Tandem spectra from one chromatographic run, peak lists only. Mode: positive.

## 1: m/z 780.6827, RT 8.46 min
mz_values = [780.682, 745.635, 745.613, 745.585, 727.611, 721.520, 721.471, 721.453, 720.581, 720.539, 597.490, 575.497, 475.317, 474.324, 432.356, 221.052, 184.072, 100.114]
intensity_values = [999, 32, 78, 12, 15, 18, 116, 56, 314, 16, 95, 25, 23, 12, 30, 13, 24, 77]

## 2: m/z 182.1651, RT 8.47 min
mz_values = [182.163, 164.120, 163.967, 140.086, 123.057, 101.108, 99.095, 84.083]
intensity_values = [999, 114, 85, 382, 74, 89, 43, 31]

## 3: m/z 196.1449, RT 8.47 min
mz_values = [196.145, 154.976, 154.096, 113.951, 112.049, 71.940, 69.962]
intensity_values = [163, 831, 243, 999, 203, 112, 161]

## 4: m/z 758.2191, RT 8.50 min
mz_values = [758.217, 741.193, 503.105, 429.088, 415.035, 355.068, 341.017, 326.964, 295.104, 281.049, 266.997, 221.083, 207.032, 184.073, 147.065]
intensity_values = [999, 5, 114, 75, 53, 48, 71, 14, 8, 152, 9, 36, 14, 9, 16]

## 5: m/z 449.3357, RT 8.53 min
mz_values = [449.336, 431.206, 419.310, 366.199, 366.173, 366.141, 350.340, 149.019, 59.063]
intensity_values = [999, 23, 19, 22, 17, 17, 51, 18, 485]

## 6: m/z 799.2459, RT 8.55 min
mz_values = [799.251, 782.562, 781.069, 769.125, 768.145, 760.615, 760.577, 739.054, 737.461, 684.624, 670.622, 670.603, 184.070, 149.027, 59.064]
intensity_values = [999, 28, 19, 28, 46, 23, 28, 9, 36, 26, 63, 9, 77, 8, 108]

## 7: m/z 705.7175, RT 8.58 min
mz_values = [705.722, 606.621, 588.615, 588.591, 435.243, 340.365, 284.310, 266.283, 185.076, 184.073]
intensity_values = [195, 999, 130, 35, 123, 50, 36, 129, 38, 126]

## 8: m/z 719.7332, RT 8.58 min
mz_values = [719.731, 659.626, 632.668, 632.643, 632.621, 620.598, 618.619, 618.597, 339.291, 266.281, 184.079, 101.110, 88.113, 59.063]
intensity_values = [999, 70, 23, 90, 185, 15, 251, 188, 50, 29, 24, 24, 236, 9]

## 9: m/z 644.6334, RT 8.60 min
mz_values = [644.627, 627.481, 627.456, 626.631, 614.623, 584.806, 459.280, 296.298, 296.288, 282.278, 278.282, 266.284, 264.267, 262.257, 252.263, 177.113, 133.088, 89.059]
intensity_values = [999, 5, 13, 97, 24, 10, 27, 6, 27, 41, 116, 27, 100, 26, 10, 14, 11, 7]

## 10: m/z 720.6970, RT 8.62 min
mz_values = [720.693, 703.564, 702.585, 644.627, 633.642, 626.624, 621.632, 619.620, 618.621, 605.540, 601.607, 579.532, 369.352, 264.269, 184.075, 88.114, 59.063]
intensity_values = [999, 8, 7, 27, 7, 10, 35, 145, 14, 9, 25, 221, 14, 8, 29, 9, 86]

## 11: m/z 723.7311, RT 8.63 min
mz_values = [723.730, 636.629, 624.629, 618.616, 606.615, 600.607, 264.268, 250.252, 88.113]
intensity_values = [999, 211, 107, 553, 26, 43, 96, 17, 317]

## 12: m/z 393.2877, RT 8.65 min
mz_values = [393.290, 351.234, 315.939, 310.191, 310.156, 309.188, 281.158, 280.166, 272.976, 272.943, 169.050, 168.033, 167.031, 151.028, 150.028, 149.023, 127.087, 122.026]
intensity_values = [920, 69, 79, 65, 134, 91, 149, 74, 49, 183, 48, 89, 153, 608, 826, 999, 50, 57]

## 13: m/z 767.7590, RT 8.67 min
mz_values = [767.755, 708.513, 707.570, 668.649, 668.609, 650.638, 632.626, 626.502, 582.535, 580.550, 361.272, 309.298, 308.293, 282.278, 264.270, 184.072, 132.138, 88.113]
intensity_values = [763, 67, 54, 999, 97, 417, 51, 43, 131, 46, 57, 41, 90, 78, 39, 96, 640, 259]

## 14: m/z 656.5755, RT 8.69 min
mz_values = [656.580, 639.424, 621.574, 621.418, 591.374, 579.342, 551.494, 549.293, 523.466, 495.440, 467.407, 439.378, 411.346, 383.313, 369.300, 355.282, 309.046, 281.014]
intensity_values = [999, 39, 20, 67, 126, 35, 18, 32, 70, 242, 207, 193, 105, 209, 46, 186, 106, 26]

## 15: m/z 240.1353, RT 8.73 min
mz_values = [240.134, 223.151, 223.116, 198.124, 198.087, 195.127, 181.098, 180.979, 164.080, 157.971, 156.041, 149.025, 127.087, 103.040, 85.041, 84.085]
intensity_values = [999, 38, 22, 72, 68, 29, 26, 54, 23, 24, 20, 49, 662, 22, 322, 48]

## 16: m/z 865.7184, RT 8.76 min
mz_values = [807.581, 806.640, 805.635, 805.585, 780.551, 778.662, 721.480, 682.645, 660.659]
intensity_values = [47, 999, 65, 253, 424, 55, 76, 393, 59]

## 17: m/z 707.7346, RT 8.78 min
mz_values = [707.735, 672.596, 662.653, 648.543, 644.633, 630.531, 626.628, 620.631, 608.634, 602.620, 592.574, 590.620, 409.367, 268.300, 266.284, 262.251, 88.114, 59.063]
intensity_values = [999, 94, 74, 48, 214, 84, 37, 365, 690, 52, 48, 148, 43, 64, 53, 42, 260, 28]

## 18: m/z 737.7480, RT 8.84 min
mz_values = [737.745, 650.642, 632.632, 614.619, 282.279, 264.268, 88.113]
intensity_values = [999, 296, 844, 78, 26, 174, 399]

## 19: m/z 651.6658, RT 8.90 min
mz_values = [633.636, 615.625, 282.279, 265.271, 264.269]
intensity_values = [999, 110, 35, 182, 236]

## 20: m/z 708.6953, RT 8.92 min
mz_values = [708.695, 673.599, 672.622, 663.456, 632.625, 609.629, 607.380, 593.547, 575.495, 549.485, 437.362, 435.347, 411.347, 409.368, 409.330, 385.345, 339.287, 59.064]
intensity_values = [999, 13, 9, 41, 20, 17, 9, 19, 23, 41, 11, 51, 48, 10, 22, 11, 9, 88]

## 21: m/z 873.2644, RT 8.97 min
mz_values = [873.263, 855.733, 813.435, 793.738, 786.592, 785.582, 780.557, 599.483, 184.073, 59.064]
intensity_values = [999, 12, 6, 8, 75, 6, 7, 8, 44, 58]

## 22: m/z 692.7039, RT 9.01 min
mz_values = [692.702, 675.588, 674.681, 674.657, 657.583, 596.740, 593.602, 577.526, 460.307, 459.295, 404.241, 403.237, 348.180, 347.174, 292.119, 291.112, 233.192, 59.063]
intensity_values = [999, 61, 73, 52, 76, 51, 99, 42, 136, 119, 175, 146, 198, 226, 41, 64, 52, 96]

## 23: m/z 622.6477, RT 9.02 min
mz_values = [622.645, 605.626, 605.610, 605.418, 604.634, 354.373, 340.361, 300.327, 286.313, 282.314, 268.298, 264.272]
intensity_values = [999, 16, 13, 8, 274, 58, 18, 16, 24, 62, 129, 11]

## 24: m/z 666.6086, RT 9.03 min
mz_values = [666.601, 648.653, 630.642, 618.655, 369.346, 279.287, 266.271, 265.271, 264.268]
intensity_values = [831, 999, 104, 30, 37, 35, 66, 172, 109]

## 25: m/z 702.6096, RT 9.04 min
mz_values = [702.610, 686.653, 686.641, 684.603, 684.531, 604.509, 446.356, 369.361, 369.340, 184.070]
intensity_values = [999, 13, 31, 9, 13, 31, 14, 13, 13, 14]

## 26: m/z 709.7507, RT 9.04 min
mz_values = [674.617, 664.662, 646.650, 632.640, 628.641, 622.651, 264.268, 252.270, 88.112]
intensity_values = [54, 430, 999, 31, 97, 124, 203, 32, 87]

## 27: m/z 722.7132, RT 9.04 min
mz_values = [722.711, 704.676, 664.664, 646.646, 646.614, 623.653, 622.642, 607.562, 605.615, 579.531, 452.210, 425.361, 59.063]
intensity_values = [999, 5, 16, 32, 7, 57, 7, 33, 6, 9, 6, 8, 108]

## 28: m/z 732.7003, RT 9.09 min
mz_values = [732.695, 715.511, 697.617, 697.583, 645.590, 547.327, 463.391, 435.383, 371.359, 370.354, 369.350, 337.276, 185.075, 184.072, 88.113]
intensity_values = [999, 5, 9, 8, 15, 14, 6, 15, 8, 8, 8, 9, 5, 47, 118]

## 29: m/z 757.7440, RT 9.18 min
mz_values = [757.740, 697.585, 337.241, 100.113, 83.087]
intensity_values = [999, 71, 24, 692, 58]

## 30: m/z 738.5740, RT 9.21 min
mz_values = [738.577, 703.582, 680.619, 679.596, 580.533, 577.511, 549.476, 493.420, 465.389, 464.386, 441.383, 440.377, 439.379, 438.356, 437.370, 433.286, 80.949]
intensity_values = [999, 71, 391, 12, 27, 35, 18, 29, 25, 33, 34, 44, 14, 23, 23, 22, 30]

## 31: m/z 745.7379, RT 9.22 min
mz_values = [680.621, 88.113, 88.076]
intensity_values = [45, 826, 999]

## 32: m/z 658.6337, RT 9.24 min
mz_values = [641.583, 640.627, 369.350, 360.352]
intensity_values = [33, 999, 91, 120]

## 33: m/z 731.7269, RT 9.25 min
mz_values = [731.721, 713.718, 713.692, 713.595, 700.659, 671.605, 632.618, 629.543, 614.627, 475.479, 340.294, 264.260, 236.238, 184.075, 102.130, 88.113, 74.097]
intensity_values = [999, 45, 15, 23, 60, 59, 57, 43, 182, 62, 42, 41, 52, 274, 29, 35, 182]

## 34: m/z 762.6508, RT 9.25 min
mz_values = [762.656, 745.634, 727.625, 680.621, 601.518, 575.501, 573.487, 547.470, 545.455, 519.439, 517.424, 491.410, 489.390, 467.407, 465.393, 463.380, 184.074, 100.113]
intensity_values = [999, 37, 13, 153, 94, 29, 52, 39, 41, 17, 48, 55, 34, 34, 180, 109, 78, 14]

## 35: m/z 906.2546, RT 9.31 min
mz_values = [906.258, 889.230, 651.142, 577.124, 503.109, 489.052, 429.089, 415.037, 400.986, 369.123, 355.070, 341.018, 295.103, 281.051, 266.998, 221.084, 207.032, 147.065]
intensity_values = [999, 14, 6, 6, 17, 6, 180, 12, 6, 6, 124, 48, 13, 37, 7, 36, 11, 7]

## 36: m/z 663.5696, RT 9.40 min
mz_values = [663.561, 607.415, 607.388, 603.545, 576.420, 562.409, 551.322, 495.266, 439.191, 369.352, 295.227, 294.214, 293.203, 277.223, 257.227, 215.178, 161.133, 147.117]
intensity_values = [999, 38, 115, 17, 49, 27, 88, 174, 22, 507, 135, 51, 28, 85, 17, 20, 20, 17]

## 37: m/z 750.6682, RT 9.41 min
mz_values = [715.662, 715.586, 715.551, 709.392, 651.677, 631.536, 577.501, 563.494, 549.485, 509.452, 493.421, 491.404, 477.393, 453.398, 451.378, 203.105, 151.076, 88.113]
intensity_values = [73, 93, 59, 78, 209, 68, 75, 125, 307, 52, 146, 73, 140, 69, 80, 52, 95, 999]

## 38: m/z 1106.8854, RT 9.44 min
mz_values = [1106.886, 1089.885, 1089.848, 1071.885, 1071.848, 703.513, 423.271, 421.253, 403.238, 369.350]
intensity_values = [999, 20, 20, 12, 30, 289, 10, 19, 20, 300]

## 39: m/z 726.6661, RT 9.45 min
mz_values = [726.669, 709.657, 709.516, 708.699, 667.486, 628.616, 611.542, 585.527, 509.453, 481.419, 441.423, 326.323, 88.113, 88.077, 59.059]
intensity_values = [999, 8, 13, 8, 8, 11, 20, 10, 21, 32, 20, 15, 103, 22, 6]

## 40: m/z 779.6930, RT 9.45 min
mz_values = [762.641, 744.623, 743.460, 726.616, 714.583, 474.329, 473.329, 462.295, 461.300, 222.048, 221.046, 59.063]
intensity_values = [113, 999, 51, 99, 33, 222, 103, 53, 32, 81, 132, 42]

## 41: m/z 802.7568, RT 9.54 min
mz_values = [802.760, 785.662, 784.754, 601.514, 579.523, 578.518, 561.484, 559.476, 545.458, 540.538, 529.410, 522.524, 520.504, 505.426, 503.407, 502.491, 264.269, 184.072]
intensity_values = [999, 96, 807, 639, 227, 164, 105, 85, 100, 134, 112, 281, 111, 220, 278, 151, 151, 187]

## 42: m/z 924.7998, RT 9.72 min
mz_values = [924.789, 921.828, 644.469, 100.113, 83.086, 74.098]
intensity_values = [999, 5, 10, 115, 7, 6]

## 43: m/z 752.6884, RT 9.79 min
mz_values = [752.678, 665.561, 637.566, 611.551, 467.399, 392.299, 389.309, 369.350, 361.270, 89.114, 88.113, 88.075]
intensity_values = [999, 11, 40, 37, 21, 33, 21, 16, 31, 8, 205, 21]

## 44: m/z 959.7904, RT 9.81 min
mz_values = [959.780, 901.717, 900.692, 900.661, 899.693, 899.630, 874.697, 822.483, 797.662, 599.499, 597.494, 59.064]
intensity_values = [999, 166, 20, 20, 351, 16, 272, 18, 22, 14, 16, 46]

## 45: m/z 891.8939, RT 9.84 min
mz_values = [891.882, 823.667, 804.771, 792.779, 786.767, 618.553, 604.527, 603.523, 602.523, 591.474, 580.530, 579.519, 578.512, 577.510, 576.505, 89.116, 88.113, 88.076]
intensity_values = [999, 297, 103, 123, 145, 116, 340, 405, 272, 138, 112, 165, 244, 366, 109, 194, 742, 214]

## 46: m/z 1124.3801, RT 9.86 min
mz_values = [1124.391, 1115.759, 824.685, 88.112, 88.077]
intensity_values = [999, 247, 127, 876, 139]

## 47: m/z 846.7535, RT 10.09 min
mz_values = [846.747, 844.045, 829.722, 811.714, 603.528, 601.513, 577.513, 575.498, 573.482, 549.483, 547.467, 313.273, 263.236, 245.226, 237.221]
intensity_values = [735, 46, 425, 70, 58, 789, 38, 754, 789, 999, 759, 30, 100, 31, 30]

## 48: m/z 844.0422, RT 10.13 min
mz_values = [826.787, 250.266]
intensity_values = [999, 275]

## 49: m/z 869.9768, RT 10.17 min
mz_values = [851.853, 782.591, 782.558, 599.502, 589.602, 588.602, 588.582, 575.513, 574.491, 573.483, 365.362, 265.278, 265.266, 264.268, 263.268, 263.257, 184.078, 88.112]
intensity_values = [269, 155, 999, 45, 314, 90, 90, 89, 221, 221, 71, 60, 100, 130, 200, 60, 125, 156]

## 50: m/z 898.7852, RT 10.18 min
mz_values = [898.778, 895.911, 881.751, 863.744, 603.527, 601.513, 599.498, 339.289, 337.273, 265.252, 263.236, 261.221, 245.226]
intensity_values = [783, 43, 874, 123, 295, 999, 811, 70, 56, 41, 89, 40, 32]

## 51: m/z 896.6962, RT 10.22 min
mz_values = [896.693, 879.739, 861.726, 625.518, 623.498, 601.516, 599.499, 597.483, 577.511, 575.499, 551.500, 549.486, 313.271, 311.237, 293.227]
intensity_values = [65, 373, 35, 36, 612, 212, 409, 195, 31, 222, 999, 37, 78, 72, 43]

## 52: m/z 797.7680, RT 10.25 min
mz_values = [580.534, 552.505, 551.503, 524.475, 523.471, 496.444, 495.439]
intensity_values = [37, 529, 146, 999, 498, 46, 34]

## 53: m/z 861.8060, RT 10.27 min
mz_values = [844.743, 604.535, 603.532, 602.520, 601.516, 590.519, 588.504, 587.500, 578.522, 576.503, 575.500, 574.488, 573.487, 566.519, 564.504, 563.501, 562.488, 561.485]
intensity_values = [283, 385, 148, 815, 348, 144, 536, 237, 64, 429, 204, 147, 69, 89, 999, 543, 905, 489]

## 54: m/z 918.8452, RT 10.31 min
mz_values = [918.833, 614.895, 613.890, 612.884, 603.532, 88.114, 88.077]
intensity_values = [999, 50, 166, 10, 11, 298, 26]

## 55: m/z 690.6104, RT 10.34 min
mz_values = [690.606, 371.356, 370.355, 369.350, 368.341, 260.250, 259.246, 248.244, 244.214, 217.193, 147.117]
intensity_values = [570, 650, 999, 441, 31, 31, 31, 33, 45, 30, 49]

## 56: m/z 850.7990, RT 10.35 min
mz_values = [833.747, 605.543, 579.526, 578.524, 577.510, 576.506, 575.503, 553.510, 552.506, 551.498, 550.491, 549.485]
intensity_values = [37, 30, 140, 126, 999, 807, 242, 511, 526, 324, 157, 52]

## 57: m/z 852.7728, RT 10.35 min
mz_values = [852.782, 801.655, 801.625, 581.531, 580.525, 579.513, 578.513, 577.510, 576.510, 576.485, 555.520, 555.506, 554.510, 553.508, 553.481, 552.502, 551.492, 239.238]
intensity_values = [999, 27, 34, 43, 31, 258, 306, 220, 122, 21, 54, 22, 146, 120, 30, 109, 89, 24]

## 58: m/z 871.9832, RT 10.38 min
mz_values = [854.744, 854.696, 784.597, 784.549, 601.512, 600.513, 599.493, 598.496, 597.469, 576.500, 575.516, 574.493, 573.482, 572.575, 527.485, 261.216, 184.077, 137.136]
intensity_values = [332, 55, 319, 319, 418, 511, 278, 603, 185, 364, 273, 999, 454, 567, 87, 230, 77, 133]

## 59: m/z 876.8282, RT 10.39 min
mz_values = [873.980, 859.763, 841.754, 605.538, 604.535, 603.523, 602.520, 601.517, 579.523, 578.520, 577.509, 576.504, 575.501, 263.236]
intensity_values = [38, 313, 51, 126, 94, 999, 861, 267, 802, 788, 981, 849, 320, 38]

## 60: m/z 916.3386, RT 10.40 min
mz_values = [916.336, 614.893, 613.889, 612.884, 611.877, 610.871]
intensity_values = [999, 30, 243, 579, 630, 71]

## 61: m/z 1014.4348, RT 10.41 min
mz_values = [955.764, 932.785, 914.859, 909.854, 896.870, 896.838, 894.852, 615.621, 265.268, 132.113, 130.157, 130.088, 129.104, 116.142, 114.093, 102.127, 88.113]
intensity_values = [247, 771, 121, 241, 627, 60, 477, 49, 32, 46, 148, 91, 45, 999, 106, 473, 56]

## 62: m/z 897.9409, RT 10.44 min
mz_values = [895.006, 880.890, 880.742, 624.514, 623.505, 602.532, 601.510, 600.596, 600.511, 599.503, 598.594, 598.493, 598.466, 597.485, 576.520, 575.507, 266.275, 264.271]
intensity_values = [181, 202, 809, 322, 265, 640, 650, 446, 931, 999, 352, 315, 185, 222, 465, 218, 186, 185]

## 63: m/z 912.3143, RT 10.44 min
mz_values = [912.309, 905.788, 905.752, 895.771, 894.861, 625.519, 615.525, 614.622, 613.881, 612.889, 611.875, 610.867, 609.859, 608.860, 607.852, 591.532, 287.241, 264.272]
intensity_values = [999, 44, 238, 103, 173, 112, 42, 61, 37, 37, 122, 168, 224, 203, 146, 290, 35, 39]

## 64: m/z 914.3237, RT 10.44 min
mz_values = [914.320, 911.427, 895.872, 628.561, 626.518, 617.547, 616.536, 615.622, 615.537, 614.894, 612.886, 612.500, 611.878, 610.874, 609.864, 608.855, 592.541, 591.528]
intensity_values = [999, 32, 185, 44, 43, 68, 31, 48, 47, 40, 99, 35, 251, 295, 253, 38, 87, 53]

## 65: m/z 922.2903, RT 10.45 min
mz_values = [922.291, 613.876, 601.529, 577.526, 89.121, 88.113]
intensity_values = [999, 9, 22, 8, 5, 15]

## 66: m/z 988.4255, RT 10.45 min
mz_values = [988.421, 907.528, 906.761, 888.878, 830.721, 118.081, 116.142, 102.131, 88.114, 88.083, 88.075]
intensity_values = [999, 30, 98, 56, 7, 8, 13, 5, 98, 7, 25]

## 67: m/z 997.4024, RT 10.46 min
mz_values = [997.411, 100.114, 88.113, 88.077]
intensity_values = [999, 68, 376, 143]

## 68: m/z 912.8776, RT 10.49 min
mz_values = [895.776, 894.863, 639.529, 632.632, 630.615, 627.526, 617.554, 615.531, 614.619, 613.515, 612.605, 601.517, 599.500, 591.536, 565.514, 544.507, 264.269]
intensity_values = [135, 183, 42, 999, 228, 38, 51, 312, 94, 100, 34, 58, 199, 142, 40, 53, 156]

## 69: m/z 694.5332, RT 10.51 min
mz_values = [694.539, 579.531, 372.360, 371.360, 370.353, 369.352]
intensity_values = [166, 999, 110, 166, 108, 39]

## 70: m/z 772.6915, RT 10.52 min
mz_values = [772.692, 770.216, 370.359, 344.198, 343.195, 184.074, 100.113, 83.088]
intensity_values = [999, 22, 22, 23, 49, 19, 294, 20]

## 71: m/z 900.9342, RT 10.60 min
mz_values = [883.768, 627.534, 603.532, 601.516, 599.502]
intensity_values = [176, 45, 604, 999, 75]

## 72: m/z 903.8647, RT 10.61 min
mz_values = [886.787, 630.552, 606.550, 605.547, 604.534, 603.531, 602.519, 601.516, 578.519]
intensity_values = [181, 64, 534, 282, 999, 639, 615, 341, 42]

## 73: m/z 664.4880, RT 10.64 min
mz_values = [647.570, 646.636, 629.539, 629.518, 608.414, 608.384, 552.333, 496.274, 369.349, 367.331, 147.116]
intensity_values = [41, 41, 48, 37, 92, 39, 58, 69, 999, 71, 31]

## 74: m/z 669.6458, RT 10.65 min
mz_values = [372.362, 371.358, 370.355, 369.352]
intensity_values = [431, 999, 775, 219]

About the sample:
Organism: Homo sapiens
Study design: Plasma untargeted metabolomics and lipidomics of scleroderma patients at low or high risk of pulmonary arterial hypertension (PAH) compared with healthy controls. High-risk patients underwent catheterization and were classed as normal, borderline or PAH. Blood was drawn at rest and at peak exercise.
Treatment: peak exercise
Material: plasma
Method: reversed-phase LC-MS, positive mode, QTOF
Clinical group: scleroderma with PAH
Title: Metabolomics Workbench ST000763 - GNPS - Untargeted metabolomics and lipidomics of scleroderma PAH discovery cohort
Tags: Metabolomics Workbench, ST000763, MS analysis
